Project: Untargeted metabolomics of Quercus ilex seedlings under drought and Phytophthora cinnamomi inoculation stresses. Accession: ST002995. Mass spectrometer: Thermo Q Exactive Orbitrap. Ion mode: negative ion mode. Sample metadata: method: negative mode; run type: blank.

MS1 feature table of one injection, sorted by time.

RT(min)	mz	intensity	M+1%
1.79	100.9335	3.0e6	-
1.79	118.9266	5.7e5	-
1.79	113.5583	3.0e5	-
1.80	96.9602	1.9e6	-
1.81	89.0243	9.5e5	-
1.81	75.0087	5.8e5	-
1.82	98.9738	6.5e5	-
1.83	112.9813	2.2e6	-
1.83	75.0087	5.8e5	-
1.85	112.4188	4.5e5	-
1.86	98.9737	6.2e5	-
1.86	113.1534	1.6e5	-
1.87	130.9441	2.4e5	-
1.89	100.9335	3.1e6	-
1.89	96.9603	2.1e6	-
1.90	117.9286	2.1e6	-
1.90	112.4182	4.9e5	-
1.90	221.9466	8.3e5	-
1.90	75.0087	6.0e5	-
1.90	99.9255	3.1e5	-
1.91	112.4202	2.8e5	-
1.92	118.9266	5.7e5	-
1.92	117.9286	2.1e6	-
1.92	197.9400	3.5e5	-
1.94	89.0243	8.3e5	-
1.94	100.9335	3.4e6	-
1.94	75.0087	5.6e5	-
1.96	117.9286	2.0e6	-
1.96	98.9738	6.5e5	-
1.97	96.9602	2.1e6	-
1.97	89.0244	9.0e5	-
1.99	118.9266	5.5e5	-
2.01	112.4204	3.4e5	-
2.01	113.5573	4.9e5	-
2.02	100.9335	3.2e6	-
2.03	113.0252	4.7e5	-
2.03	112.4174	3.3e5	-
2.04	96.9662	4.5e5	-
2.05	89.0243	8.7e5	-
2.05	75.0087	6.3e5	-
2.05	118.9266	5.5e5	-
2.06	112.9890	1.5e6	-
2.06	144.9233	1.3e6	-
2.06	112.9453	2.9e5	-
2.08	113.5569	4.8e5	-
2.08	112.4183	4.2e5	-
2.09	117.9286	2.0e6	-
2.10	113.5581	3.3e5	-
2.10	87.0087	5.4e5	-
2.10	118.9266	5.0e5	-
2.11	89.0244	8.9e5	5
2.11	99.9256	2.8e5	-
2.12	117.9286	2.3e6	-
2.13	112.4193	4.7e5	-
2.13	98.9737	6.6e5	-
2.14	96.9669	3.6e5	-
2.15	117.9286	2.1e6	-
2.15	134.8945	1.3e6	-
2.15	118.9266	4.8e5	-
2.15	96.9662	3.9e5	-
2.17	113.5585	3.0e5	-
2.19	113.5552	2.7e5	-
2.21	142.9749	2.0e6	-
2.22	117.9286	2.1e6	-
2.22	75.0087	5.9e5	-
2.24	98.9737	6.2e5	-
2.24	118.9266	5.5e5	-
2.24	112.4196	4.9e5	-
2.24	99.9256	3.1e5	-
2.24	113.5569	3.9e5	-
2.25	98.9737	6.1e5	-
2.25	112.9955	1.6e5	-
2.27	144.9233	1.4e6	-
2.27	75.0087	5.6e5	-
2.27	113.5559	4.9e5	-
2.30	100.9335	3.3e6	-
2.30	118.9266	5.4e5	-
2.32	113.5569	4.7e5	-
2.32	112.4186	4.6e5	-
2.33	117.9285	2.0e6	-
2.33	99.9255	2.7e5	-
2.34	96.9602	2.3e6	-
2.34	89.0243	8.2e5	-
2.34	118.9266	5.5e5	-
2.34	75.0087	4.8e5	-
2.36	96.9711	6.0e5	-
2.37	89.0244	7.9e5	-
2.37	118.9266	5.3e5	-
2.38	100.9335	3.3e6	-
2.38	117.9286	2.1e6	-
2.38	144.9233	1.5e6	-
2.38	98.9737	6.2e5	-
2.38	112.9711	1.7e5	-
2.39	112.9462	3.0e5	-
2.39	109.0294	8.8e5	-
2.39	75.0087	5.4e5	-
2.41	112.4167	2.7e5	-
2.42	112.4180	4.2e5	-
2.42	96.9656	3.1e5	-
2.43	98.9737	6.1e5	-
2.44	75.0087	5.7e5	-
2.44	118.9266	4.9e5	-
2.44	89.0244	8.5e5	-
2.45	109.0293	8.5e5	-
2.46	147.0298	4.6e5	-
2.48	89.0244	8.8e5	-
2.48	109.0293	7.9e5	-
2.48	112.9464	2.1e5	-
2.48	112.9989	1.6e5	-
2.49	118.9266	5.1e5	-
2.51	112.4167	2.8e5	-
2.53	109.0294	8.2e5	-
2.53	112.4181	4.5e5	-
2.54	75.0087	6.5e5	-
2.56	113.5569	4.6e5	-
2.56	117.9286	2.1e6	-
2.56	89.0244	8.4e5	6
2.57	100.9335	3.0e6	-
2.57	98.9737	6.6e5	-
2.57	118.9266	5.7e5	-
2.58	144.9233	1.4e6	-
2.58	99.9256	3.1e5	-
2.59	118.9266	4.8e5	-
2.61	100.9335	2.8e6	-
2.62	75.0087	5.9e5	-
2.64	98.9737	6.1e5	-
2.64	335.8908	3.1e5	-
2.65	96.9664	4.4e5	-
2.66	100.9335	2.9e6	-
2.67	113.5572	4.1e5	-
2.68	391.8408	2.4e5	-
2.68	89.0244	8.4e5	-
2.69	98.9738	6.4e5	-
2.69	99.9256	2.4e5	-
2.69	112.4169	2.8e5	-
2.70	118.9266	5.0e5	-
2.71	100.9335	2.9e6	-
2.72	89.0244	7.9e5	-
2.72	113.5580	3.4e5	-
2.73	112.9467	1.8e5	-
2.74	109.0294	9.1e5	-
2.74	98.9738	6.4e5	-
2.75	100.9335	2.9e6	-
2.75	96.9601	2.2e6	-
2.75	117.9286	1.9e6	-
2.75	96.9662	4.1e5	-
2.76	75.0087	5.8e5	-
2.77	96.9601	2.3e6	-
2.77	118.9266	5.0e5	-
2.78	156.8947	1.6e5	-
2.78	117.9286	2.0e6	-
2.80	98.9738	6.1e5	-
2.83	100.9335	2.9e6	-
2.83	96.9601	2.3e6	-
2.83	118.9266	4.6e5	-
2.86	75.0087	6.2e5	-
2.86	113.0250	5.5e5	-
2.86	118.9266	5.0e5	-
2.86	100.9335	2.8e6	-
2.86	98.9738	6.1e5	-
2.87	109.0294	9.0e5	-
2.88	134.8950	9.4e5	-
2.88	113.5570	5.1e5	-
2.88	112.4182	4.9e5	-
2.88	75.0087	6.3e5	-
2.89	205.9359	4.2e5	-
2.89	387.1143	2.1e5	-
2.90	89.0244	8.5e5	-
2.90	112.4199	3.1e5	-
2.91	236.9298	3.7e5	-
2.92	233.9306	6.1e5	-
2.94	100.9335	2.9e6	-
2.94	118.9266	4.5e5	-
2.95	99.9256	2.7e5	-
2.96	100.9335	2.8e6	-
2.97	89.0244	8.3e5	-
2.98	100.9335	2.9e6	-
3.02	117.9286	1.8e6	-
3.02	89.0244	8.9e5	-
3.02	75.0087	5.5e5	-
3.03	109.0294	6.9e5	-
3.03	113.5573	4.7e5	-
3.03	112.4183	4.6e5	-
3.04	118.9266	4.7e5	-
3.04	113.5554	3.5e5	-
3.05	113.5558	3.9e5	-
3.06	113.5707	1.5e5	-
3.08	117.9286	1.9e6	-
3.08	118.9266	4.6e5	-
3.08	163.9412	2.3e5	-
3.09	100.9335	3.1e6	-
3.09	99.9256	2.4e5	-
3.09	101.9408	1.9e5	-
3.09	112.4171	3.9e5	-
3.10	118.9266	4.9e5	-
3.11	174.9560	2.5e6	-
3.13	75.0087	5.9e5	-
3.14	100.9335	3.1e6	-
3.14	117.9286	2.0e6	-
3.14	112.4182	4.9e5	-
3.15	113.5569	4.9e5	-
3.15	118.9266	4.9e5	-
3.15	112.9460	3.3e5	-
3.16	112.4042	1.6e5	-
3.17	100.9335	3.2e6	-
3.17	112.9461	3.1e5	-
3.18	161.0454	2.2e6	-
3.18	112.9894	1.9e6	-
3.18	96.9601	1.3e6	-
3.18	75.0087	6.1e5	-
3.18	236.9298	3.5e5	-
3.18	99.0088	2.0e5	-
3.19	112.4168	3.5e5	-
3.19	96.9663	3.5e5	-
3.20	117.9286	2.0e6	-
3.21	100.9335	3.2e6	-
3.23	89.0244	9.1e5	-
3.23	118.9266	5.5e5	-
3.24	99.9256	3.1e5	-
3.25	100.9335	3.2e6	-
3.25	404.8744	1.7e5	-
3.25	99.0087	1.6e5	-
3.26	174.9560	3.3e6	-
3.26	113.0251	6.2e5	-
3.26	113.5572	4.4e5	-
3.26	112.9455	3.5e5	-
3.26	112.9988	2.2e5	-
3.27	112.9591	1.6e5	-
3.27	113.1535	1.6e5	-
3.29	112.4186	4.0e5	-
3.31	75.0087	5.0e5	-
3.31	118.9266	4.8e5	-
3.33	117.9286	2.1e6	-
3.33	112.9895	1.8e6	-
3.34	102.9567	4.5e5	-
3.34	112.4172	4.0e5	-
3.35	99.9256	3.2e5	-
3.36	109.0293	7.6e5	-
3.36	98.9738	5.6e5	-
3.36	129.0559	2.2e5	-
3.36	99.0087	1.8e5	-
3.37	89.0244	8.6e5	-
3.37	113.5707	1.6e5	-
3.37	112.4048	1.5e5	-
3.40	144.9233	1.3e6	-
3.41	112.9817	2.6e6	-
3.41	117.9286	2.0e6	-
3.42	75.0087	5.5e5	-
3.42	113.5578	4.1e5	-
3.42	112.4184	4.0e5	-
3.43	99.0087	1.5e5	-
3.43	96.9604	1.3e6	-
3.45	96.9601	1.3e6	-
3.45	89.0244	8.5e5	-
3.46	118.9266	5.9e5	-
3.48	112.9896	1.9e6	-
3.48	89.0244	8.2e5	-
3.48	112.4192	2.7e5	-
3.48	99.0086	1.6e5	-
3.50	117.9286	2.3e6	-
3.51	113.5575	3.9e5	-
3.51	112.4174	3.8e5	-
3.54	112.9967	1.6e5	-
3.55	75.0087	5.7e5	-
3.55	112.4184	4.5e5	-
3.55	112.9990	2.2e5	-
3.56	117.9286	2.1e6	-
3.56	144.9233	1.4e6	-
3.56	113.5572	4.6e5	-
3.57	89.0244	9.1e5	-
3.57	118.9266	5.8e5	-
3.60	96.9601	1.3e6	-
3.60	113.0242	5.9e5	-
3.60	96.9662	3.3e5	-
3.62	115.9205	8.4e5	-
3.63	96.9601	1.3e6	-
3.63	75.0087	5.5e5	-
3.63	99.0088	1.8e5	-
3.63	275.8794	1.6e5	-
3.63	113.5581	4.3e5	-
3.63	99.9256	3.2e5	-
3.64	112.4173	4.3e5	-
3.64	117.9286	2.1e6	-
3.64	144.9233	1.4e6	-
3.65	96.9664	2.9e5	-
3.67	89.0244	8.4e5	-
3.68	117.9286	2.0e6	-
3.68	118.9266	5.1e5	-
3.69	96.9601	1.3e6	-
3.69	87.0087	4.9e5	-
3.71	117.9286	2.0e6	-
3.71	75.0087	5.6e5	-
3.71	113.5565	4.6e5	-
3.71	118.9265	5.7e5	-
3.71	227.9128	2.8e5	-
3.72	115.9205	8.4e5	-
3.72	112.4044	1.7e5	-
3.73	112.4167	3.7e5	-
3.74	117.9286	2.2e6	-
3.76	113.5546	2.0e5	-
3.76	99.0088	1.7e5	-
3.76	75.0087	5.2e5	-
3.77	112.4207	2.7e5	-
3.77	144.9233	1.4e6	-
3.78	96.9601	1.2e6	-
3.79	118.9266	5.2e5	-
3.79	144.9233	1.3e6	-
3.79	112.4174	4.2e5	-
3.80	117.9286	2.1e6	-
3.80	96.9601	1.1e6	-
3.81	101.9336	6.3e5	-
3.81	96.9662	2.8e5	-
3.82	113.5576	4.3e5	-
3.83	112.4193	3.9e5	-
3.85	75.0087	6.4e5	-
3.85	98.9738	5.0e5	-
3.85	118.9266	5.7e5	-
3.86	110.9758	9.9e5	-
3.86	113.0252	5.1e5	-
3.87	89.0244	8.3e5	-
3.87	113.5579	4.5e5	-
3.88	112.4175	4.6e5	-
3.90	102.9567	6.3e5	-
3.92	118.9266	5.4e5	-
3.94	102.9567	5.4e5	-
3.95	75.0087	5.2e5	-
3.95	112.9452	2.8e5	-
3.96	113.5568	4.2e5	-
3.97	118.9266	5.6e5	-
3.97	112.4203	2.2e5	-
3.97	117.9286	2.2e6	-
3.97	144.9233	1.5e6	-
3.97	102.9567	6.1e5	-
3.99	289.0717	4.3e5	20
3.99	113.5549	3.2e5	-
4.00	89.0244	9.4e5	-
4.00	112.4044	1.6e5	-
4.00	112.4176	3.8e5	-
4.01	145.0505	3.0e5	-
4.05	144.9233	1.5e6	-
4.05	118.9266	6.0e5	-
4.06	117.9286	2.3e6	-
4.06	99.9256	3.6e5	-
4.08	130.9440	1.5e6	-
4.08	112.4179	4.1e5	-
4.09	118.9266	5.7e5	-
4.09	113.5706	1.6e5	-
4.11	96.9601	9.2e5	-
4.11	113.0253	5.3e5	-
4.12	118.9266	5.5e5	-
4.12	420.8403	1.7e5	-
4.13	117.9286	2.4e6	-
4.14	102.9567	6.3e5	-
4.15	89.0244	8.1e5	-
4.15	96.9601	1.0e6	-
4.15	75.0087	5.5e5	-
4.15	99.9256	3.6e5	-
4.15	307.8908	1.9e5	-
4.17	113.5569	4.9e5	-
4.17	112.4181	4.5e5	-
4.19	99.9255	3.0e5	-
4.20	102.9567	6.7e5	-
4.20	118.9266	6.2e5	-
4.20	113.5547	2.7e5	-
4.20	99.0088	2.0e5	-
4.20	89.0244	9.2e5	-
4.21	144.9233	1.5e6	-
4.21	101.9336	6.8e5	-
4.22	99.9256	3.4e5	-
4.24	113.5574	4.6e5	-
4.25	75.0087	5.1e5	-
4.25	112.4182	4.9e5	-
4.28	117.9286	2.2e6	-
4.28	130.9440	1.5e6	-
4.28	112.9455	3.0e5	-
4.28	113.5551	2.9e5	-
4.28	113.5586	2.9e5	-
4.28	113.5707	1.7e5	-
4.29	99.9256	3.4e5	-
4.32	89.0244	8.6e5	-
4.32	96.9662	2.5e5	-
4.33	113.5580	3.4e5	-
4.33	112.4195	4.5e5	-
4.35	117.9286	2.1e6	-
4.38	130.9440	1.9e6	-
4.40	102.9567	7.3e5	-
4.40	118.9266	6.3e5	-
4.41	96.9601	7.7e5	-
4.42	130.9440	1.9e6	-
4.42	75.0087	5.7e5	-
4.42	96.9711	4.6e5	-
4.42	112.4186	4.6e5	-
4.42	113.5559	4.5e5	-
4.42	99.9256	3.9e5	-
4.43	172.0978	4.3e5	-
4.44	113.5574	3.3e5	-
4.45	112.4194	3.3e5	-
4.46	130.9440	2.0e6	-
4.47	117.9286	2.3e6	-
4.48	118.9266	5.9e5	-
